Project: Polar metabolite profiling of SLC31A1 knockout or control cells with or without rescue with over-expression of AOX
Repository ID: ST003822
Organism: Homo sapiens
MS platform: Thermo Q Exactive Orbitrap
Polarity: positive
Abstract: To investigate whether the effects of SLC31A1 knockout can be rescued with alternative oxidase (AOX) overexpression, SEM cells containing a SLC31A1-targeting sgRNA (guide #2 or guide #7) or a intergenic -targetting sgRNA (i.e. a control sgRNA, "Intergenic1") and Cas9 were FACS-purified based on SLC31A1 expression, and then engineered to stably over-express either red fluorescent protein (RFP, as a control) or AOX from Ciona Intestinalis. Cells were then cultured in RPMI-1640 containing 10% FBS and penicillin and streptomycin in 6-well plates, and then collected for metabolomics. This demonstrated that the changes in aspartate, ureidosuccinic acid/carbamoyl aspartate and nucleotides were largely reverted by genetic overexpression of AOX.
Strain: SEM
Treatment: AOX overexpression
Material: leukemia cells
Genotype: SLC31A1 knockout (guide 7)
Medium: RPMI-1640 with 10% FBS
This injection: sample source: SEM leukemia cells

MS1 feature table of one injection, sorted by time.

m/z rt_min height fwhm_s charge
311.179 4.89 2.9e4 21 -
414.042 4.92 1.2e5 61 -
207.124 4.92 3.6e4 19 -
288.071 4.92 3.5e4 13 -
90.091 4.92 3.5e4 61 -
403.304 4.92 3.1e4 28 -
335.015 4.92 2.7e4 28 -
142.074 4.92 2.6e4 9 -
202.108 4.94 1.0e5 113 -
418.008 4.94 8.9e4 37 -
459.974 4.94 3.8e4 49 -
168.113 4.94 2.8e4 7 -
809.893 4.97 5.7e4 12 -
413.976 4.99 3.3e5 80 1
90.218 4.99 6.4e4 56 -
217.071 5.02 6.4e4 124 -
338.034 5.02 5.1e4 77 -
169.973 5.02 5.0e4 38 -
156.085 5.02 4.5e4 87 -
367.019 5.02 4.1e4 12 -
205.086 5.02 2.9e4 13 -
257.066 5.04 6.7e4 34 -
398.975 5.04 5.3e4 18 -
413.786 5.04 5.2e4 15 -
90.055 5.04 2.9e4 10 -
116.071 5.07 3.0e4 10 -
291.060 5.07 2.6e4 12 -
294.108 5.07 2.4e4 24 -
242.077 5.09 4.3e4 16 -
135.055 5.09 4.0e4 25 -
87.055 5.11 3.6e4 19 -
198.149 5.11 3.1e4 25 -
80.049 5.11 3.1e4 18 -
245.095 5.11 2.9e4 16 -
166.050 5.14 5.4e4 71 -
267.098 5.14 3.8e4 13 -
112.022 5.14 3.8e4 84 -
309.126 5.14 3.6e4 15 -
140.107 5.16 7.2e4 53 -
215.139 5.16 4.8e4 112 -
226.132 5.16 3.8e4 10 -
353.116 5.19 3.6e5 19 1
157.061 5.19 2.4e5 63 -
242.066 5.19 2.2e5 19 -
286.055 5.19 7.6e4 21 -
198.087 5.19 6.7e4 19 -
144.102 5.19 6.4e4 34 -
345.086 5.19 5.6e4 12 -
380.167 5.19 4.7e4 28 -
441.160 5.19 4.2e4 21 -
378.102 5.19 2.9e4 10 -
152.082 5.19 2.9e4 46 -
275.076 5.21 3.0e5 19 -
187.071 5.21 1.6e5 44 -
304.066 5.21 1.6e5 19 -
148.097 5.21 1.0e5 25 -
209.059 5.21 8.7e4 30 -
286.103 5.21 6.8e4 30 -
355.065 5.21 4.6e4 16 -
145.061 5.21 4.1e4 30 -
341.116 5.21 3.5e4 19 -
185.056 5.21 3.3e4 10 -
271.038 5.24 1.1e5 19 -
329.061 5.24 1.1e5 10 -
403.004 5.24 1.0e5 16 -
157.043 5.24 9.3e4 21 -
493.120 5.24 9.1e4 21 -
156.029 5.24 4.1e4 34 -
526.022 5.24 3.5e4 7 -
403.097 5.24 3.3e4 15 -
108.044 5.24 3.3e4 13 -
142.086 5.24 3.2e4 28 -
285.071 5.26 2.8e5 22 1
287.087 5.26 2.4e5 34 -
413.081 5.26 1.4e5 16 -
286.092 5.26 1.1e5 53 -
323.086 5.26 7.3e4 31 -
395.071 5.26 6.3e4 15 -
375.091 5.26 5.2e4 30 -
178.050 5.26 5.1e4 44 -
259.045 5.26 4.0e4 15 -
620.059 5.26 3.6e4 16 -
283.092 5.26 3.4e4 25 -
871.937 5.26 3.3e4 10 -
215.066 5.29 3.7e5 60 -
256.093 5.29 2.8e5 30 -
697.015 5.29 1.4e5 18 1
124.022 5.29 8.1e4 75 -
141.123 5.29 4.4e4 10 -
200.092 5.29 3.6e4 18 -
206.102 5.31 2.3e5 27 -
163.071 5.31 1.9e5 25 -
142.050 5.31 1.4e5 40 -
459.070 5.31 1.3e5 38 -
314.134 5.31 1.1e5 66 -
190.082 5.31 1.0e5 31 -
174.057 5.31 1.0e5 30 -
180.146 5.31 8.9e4 19 -
112.039 5.31 8.5e4 41 -
528.074 5.31 7.3e4 16 -
